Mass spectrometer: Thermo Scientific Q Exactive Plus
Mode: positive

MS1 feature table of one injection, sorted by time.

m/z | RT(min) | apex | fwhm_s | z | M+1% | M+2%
551.9886 | 11.20 | 1.3e6 | 4 | 3 | 75 | -
638.4038 | 11.20 | 1.2e6 | 3 | - | - | -
638.2035 | 11.20 | 1.1e6 | 3 | - | - | -
546.3127 | 11.20 | 1.1e6 | 4 | 3 | 84 | -
614.5836 | 11.20 | 1.1e6 | 4 | - | - | -
534.8421 | 11.20 | 1.0e6 | 3 | - | - | -
614.7845 | 11.20 | 9.9e5 | 4 | - | - | -
602.1267 | 11.20 | 9.2e5 | 3 | 2 | 36 | -
540.6375 | 11.20 | 8.4e5 | 5 | 3 | 88 | -
638.0019 | 11.20 | 8.2e5 | 4 | - | - | -
493.2874 | 11.20 | 8.1e5 | 4 | 3 | 65 | -
534.6747 | 11.20 | 7.6e5 | 2 | 3 | 141 | -
487.6117 | 11.20 | 7.1e5 | 4 | 3 | 68 | -
601.8757 | 11.20 | 7.0e5 | 4 | 2 | 99 | -
638.6051 | 11.20 | 6.8e5 | 3 | - | - | -
624.5821 | 11.20 | 6.0e5 | 3 | - | - | -
474.2720 | 11.20 | 5.3e5 | 6 | 3 | 76 | -
624.7822 | 11.20 | 5.0e5 | 3 | - | - | -
506.2782 | 11.21 | 2.0e6 | 3 | - | - | -
542.1793 | 11.21 | 1.2e6 | 3 | - | - | -
542.3467 | 11.21 | 9.4e5 | 4 | - | - | -
623.3886 | 11.21 | 9.4e5 | 4 | 2 | 70 | -
647.2092 | 11.21 | 9.3e5 | 3 | - | - | -
453.2305 | 11.21 | 8.9e5 | 3 | - | - | -
623.5897 | 11.21 | 7.0e5 | 5 | - | - | -
528.1574 | 11.21 | 6.6e5 | 2 | - | - | -
533.3087 | 11.21 | 6.0e5 | 6 | - | - | -
623.1882 | 11.21 | 6.0e5 | 4 | - | - | -
633.3863 | 11.21 | 5.1e5 | 3 | - | - | -
572.3390 | 11.22 | 3.2e6 | 4 | 3 | 96 | -
513.6376 | 11.22 | 2.2e6 | 3 | 3 | 67 | -
549.5169 | 11.22 | 1.8e6 | 2 | 3 | 55 | -
566.6640 | 11.22 | 1.3e6 | 3 | 3 | 81 | -
560.9882 | 11.22 | 1.0e6 | 3 | 3 | 92 | -
555.3118 | 11.22 | 1.0e6 | 4 | 3 | 72 | -
502.2869 | 11.22 | 9.5e5 | 3 | 3 | 61 | -
632.1940 | 11.22 | 9.4e5 | 3 | - | - | -
488.9470 | 11.22 | 8.7e5 | 5 | 3 | 60 | -
613.1333 | 11.22 | 8.3e5 | 4 | - | - | -
656.0141 | 11.22 | 8.3e5 | 3 | - | - | -
632.3946 | 11.22 | 7.9e5 | 3 | - | - | -
507.9625 | 11.22 | 7.9e5 | 3 | 3 | 63 | -
358.2587 | 11.22 | 7.6e5 | 3 | - | - | -
655.8136 | 11.22 | 7.2e5 | 4 | - | - | -
546.6787 | 11.22 | 7.2e5 | 2 | - | - | -
612.8822 | 11.22 | 6.8e5 | 4 | - | - | -
496.6114 | 11.22 | 6.4e5 | 4 | 3 | 66 | -
631.9932 | 11.22 | 6.2e5 | 3 | - | - | -
646.8072 | 11.22 | 6.0e5 | 3 | - | - | -
655.6120 | 11.22 | 5.8e5 | 4 | - | - | -
535.3263 | 11.22 | 5.4e5 | 3 | - | - | -
539.3413 | 11.22 | 5.1e5 | 3 | - | - | -
469.3521 | 11.24 | 4.0e6 | 4 | 1 | 29 | -
556.8548 | 11.24 | 1.6e6 | 2 | - | - | -
549.6839 | 11.24 | 1.3e6 | 4 | - | - | -
624.1393 | 11.24 | 8.8e5 | 3 | - | - | -
556.6875 | 11.24 | 8.7e5 | 3 | 3 | 134 | -
468.2128 | 11.24 | 7.7e5 | 3 | - | - | -
640.9991 | 11.24 | 7.1e5 | 3 | - | - | -
664.6184 | 11.24 | 6.7e5 | 3 | - | - | -
641.2003 | 11.24 | 6.3e5 | 3 | - | - | -
443.3408 | 11.24 | 5.8e5 | 10 | - | - | -
545.5035 | 11.24 | 5.8e5 | 2 | - | - | -
640.7985 | 11.24 | 5.4e5 | 3 | - | - | -
587.0144 | 11.25 | 2.8e6 | 4 | 3 | 93 | -
528.3129 | 11.25 | 1.8e6 | 5 | 3 | 77 | -
564.1925 | 11.25 | 1.6e6 | 3 | - | - | -
581.3391 | 11.25 | 9.9e5 | 4 | 3 | 78 | -
564.0250 | 11.25 | 9.8e5 | 2 | 3 | 111 | -
569.9882 | 11.25 | 9.1e5 | 4 | 3 | 84 | -
575.6637 | 11.25 | 9.0e5 | 4 | 3 | 104 | -
522.6378 | 11.25 | 6.9e5 | 5 | 3 | 79 | -
649.8042 | 11.25 | 6.4e5 | 3 | - | - | -
635.1461 | 11.25 | 6.4e5 | 4 | - | - | -
635.3966 | 11.25 | 6.3e5 | 5 | - | - | -
544.5089 | 11.25 | 5.1e5 | 3 | - | - | -
571.5300 | 11.26 | 9.7e5 | 5 | - | - | -
571.3628 | 11.26 | 9.5e5 | 2 | 3 | 125 | -
516.9623 | 11.26 | 8.4e5 | 5 | 3 | 74 | -
503.6223 | 11.26 | 7.9e5 | 6 | 3 | 87 | -
560.1786 | 11.26 | 5.6e5 | 2 | 1 | 55 | -
658.6095 | 11.26 | 5.6e5 | 3 | - | - | -
601.6899 | 11.28 | 3.1e6 | 3 | 3 | 95 | -
442.3374 | 11.28 | 2.4e6 | 11 | - | - | -
542.9884 | 11.28 | 2.0e6 | 4 | 3 | 74 | -
586.2058 | 11.28 | 1.4e6 | 3 | - | - | -
578.8677 | 11.28 | 1.3e6 | 3 | - | - | -
596.0146 | 11.28 | 1.2e6 | 4 | 3 | 77 | -
584.6636 | 11.28 | 1.1e6 | 3 | 3 | 73 | -
590.3393 | 11.28 | 9.9e5 | 4 | 3 | 91 | -
537.3134 | 11.28 | 9.7e5 | 4 | 3 | 68 | -
578.7009 | 11.28 | 9.0e5 | 5 | 3 | 157 | -
425.3108 | 11.28 | 8.8e5 | 10 | - | - | -
525.9621 | 11.28 | 6.5e5 | 3 | - | - | -
646.1525 | 11.28 | 6.1e5 | 3 | - | - | -
646.4028 | 11.28 | 5.7e5 | 3 | - | - | -
564.6768 | 11.28 | 5.6e5 | 3 | - | - | -
557.5078 | 11.28 | 5.5e5 | 3 | 1 | 56 | -
355.2632 | 11.29 | 2.2e6 | 3 | 1 | 27 | -
408.3108 | 11.29 | 2.2e6 | 3 | - | - | -
506.2781 | 11.29 | 2.0e6 | 3 | 1 | 34 | 14
593.5433 | 11.29 | 1.3e6 | 2 | - | - | -
586.3729 | 11.29 | 1.3e6 | 3 | - | - | -
518.2977 | 11.29 | 9.2e5 | 5 | 3 | 74 | -
531.6376 | 11.29 | 8.9e5 | 4 | 3 | 79 | -
593.3757 | 11.29 | 7.0e5 | 3 | - | - | -
566.5228 | 11.29 | 6.4e5 | 3 | - | - | -
582.3594 | 11.29 | 5.6e5 | 3 | - | - | -
585.1976 | 11.29 | 5.1e5 | 3 | - | - | -
616.3650 | 11.30 | 2.6e6 | 3 | 3 | 92 | -
524.3218 | 11.30 | 2.1e6 | 3 | 1 | 31 | -
557.6642 | 11.30 | 1.7e6 | 4 | 3 | 90 | -
600.8813 | 11.30 | 1.1e6 | 2 | - | - | -
605.0147 | 11.30 | 1.1e6 | 3 | 3 | 67 | -
610.6903 | 11.30 | 1.0e6 | 4 | 3 | 92 | -
601.0486 | 11.30 | 9.8e5 | 2 | - | - | -
551.9890 | 11.30 | 8.9e5 | 4 | 3 | 73 | -
599.3381 | 11.30 | 8.8e5 | 3 | 3 | 79 | -
546.3137 | 11.30 | 8.5e5 | 3 | 3 | 82 | -
371.2582 | 11.30 | 7.9e5 | 3 | - | - | -
540.6380 | 11.30 | 6.2e5 | 5 | - | - | -
631.0408 | 11.32 | 2.9e6 | 4 | 3 | 96 | -
532.9730 | 11.32 | 1.2e6 | 6 | 3 | 68 | -
615.5564 | 11.32 | 1.1e6 | 5 | - | - | -
608.3865 | 11.32 | 1.1e6 | 3 | - | - | -
619.6902 | 11.32 | 1.0e6 | 3 | 3 | 93 | -
608.2187 | 11.32 | 1.0e6 | 3 | - | - | -
615.7241 | 11.32 | 1.0e6 | 2 | - | - | -
625.3654 | 11.32 | 8.0e5 | 4 | 3 | 113 | -
614.0145 | 11.32 | 7.1e5 | 4 | 3 | 134 | -
456.3166 | 11.32 | 5.6e5 | 10 | - | - | -
588.5355 | 11.32 | 5.1e5 | 3 | - | - | -
348.2746 | 11.33 | 3.8e6 | 4 | 1 | 20 | -
572.3392 | 11.33 | 2.0e6 | 4 | - | - | -
195.1380 | 11.33 | 1.8e6 | 4 | - | - | -
353.2299 | 11.33 | 1.7e6 | 3 | - | - | -
295.2270 | 11.33 | 1.7e6 | 4 | - | - | -
213.1486 | 11.33 | 1.1e6 | 4 | - | - | -
622.8941 | 11.33 | 9.6e5 | 3 | - | - | -
640.0409 | 11.33 | 8.5e5 | 4 | 3 | 85 | -
561.3232 | 11.33 | 7.4e5 | 5 | - | - | -
566.9988 | 11.33 | 6.9e5 | 3 | - | - | -
605.8659 | 11.33 | 5.9e5 | 2 | - | - | -
149.1326 | 11.33 | 5.4e5 | 3 | - | - | -
645.7160 | 11.34 | 2.1e6 | 4 | 3 | 117 | -
587.0147 | 11.34 | 2.0e6 | 4 | - | - | -
630.3994 | 11.34 | 1.0e6 | 3 | - | - | -
547.6483 | 11.34 | 1.0e6 | 5 | 3 | 89 | -
634.3650 | 11.34 | 8.5e5 | 3 | 3 | 76 | -
637.4016 | 11.34 | 7.2e5 | 2 | - | - | -
628.6904 | 11.34 | 6.6e5 | 4 | 3 | 86 | -
660.3911 | 11.36 | 2.7e6 | 3 | 3 | 93 | -
562.3240 | 11.36 | 1.2e6 | 5 | 3 | 76 | -
654.7159 | 11.36 | 9.6e5 | 3 | 3 | 101 | -
575.6643 | 11.36 | 8.8e5 | 4 | 3 | 70 | -
581.3390 | 11.36 | 8.7e5 | 3 | - | - | -
587.6833 | 11.36 | 8.4e5 | 4 | - | - | -
649.0406 | 11.36 | 8.1e5 | 3 | 3 | 104 | -
643.6995 | 11.36 | 7.4e5 | 3 | 3 | 65 | -
567.9329 | 11.36 | 6.6e5 | 3 | - | - | -
560.3202 | 11.36 | 6.6e5 | 5 | - | - | -
652.4121 | 11.36 | 5.8e5 | 4 | - | - | -
675.0667 | 11.37 | 2.7e6 | 3 | 3 | 103 | -
601.6901 | 11.37 | 2.0e6 | 4 | - | - | -
576.9992 | 11.37 | 1.2e6 | 4 | 3 | 75 | -
590.3389 | 11.37 | 1.1e6 | 3 | - | - | -
580.6566 | 11.37 | 1.0e6 | 5 | - | - | -
368.2644 | 11.37 | 1.0e6 | 8 | - | - | -
669.3910 | 11.37 | 7.9e5 | 3 | 3 | 134 | -
520.3264 | 11.37 | 7.7e5 | 3 | - | - | -
596.0151 | 11.37 | 7.7e5 | 3 | 3 | 111 | -
663.7161 | 11.37 | 7.4e5 | 3 | 3 | 77 | -
658.0407 | 11.37 | 7.4e5 | 2 | 3 | 102 | -
636.3691 | 11.37 | 6.6e5 | 8 | - | - | -
574.6501 | 11.37 | 6.6e5 | 6 | - | - | -
584.6638 | 11.37 | 6.3e5 | 4 | - | - | -
582.3659 | 11.37 | 6.0e5 | 2 | - | - | -
612.3731 | 11.37 | 5.6e5 | 3 | 1 | 51 | -
565.6482 | 11.37 | 5.4e5 | 3 | 3 | 69 | -
580.5118 | 11.37 | 5.0e5 | 3 | - | - | -
689.7423 | 11.38 | 2.1e6 | 3 | 3 | 95 | -
684.0668 | 11.38 | 6.0e5 | 3 | 3 | 112 | -
672.7156 | 11.38 | 5.1e5 | 4 | 3 | 100 | -
704.4175 | 11.40 | 1.7e6 | 4 | 3 | 96 | -
591.6743 | 11.40 | 1.2e6 | 9 | 3 | 82 | -
665.3874 | 11.40 | 9.5e5 | 7 | - | - | -
698.7419 | 11.40 | 5.4e5 | 3 | 3 | 85 | -
687.7261 | 11.40 | 5.0e5 | 3 | - | - | -
544.0793 | 11.41 | 1.8e6 | 7 | - | - | -
719.0932 | 11.41 | 1.4e6 | 3 | 3 | 100 | -
606.3496 | 11.41 | 1.3e6 | 8 | 3 | 87 | -
607.3125 | 11.41 | 1.0e6 | 4 | 1 | 37 | -
488.7962 | 11.41 | 7.7e5 | 3 | 2 | 50 | -
389.2685 | 11.41 | 7.0e5 | 4 | - | - | -
442.3163 | 11.41 | 5.9e5 | 6 | - | - | -
469.1104 | 11.42 | 4.5e6 | 3 | 1 | 22 | -
621.0252 | 11.42 | 1.2e6 | 7 | 3 | 88 | -
733.7687 | 11.42 | 1.1e6 | 3 | 3 | 115 | -
500.0538 | 11.42 | 8.5e5 | 3 | - | - | -
679.7267 | 11.42 | 8.3e5 | 7 | 3 | 104 | -
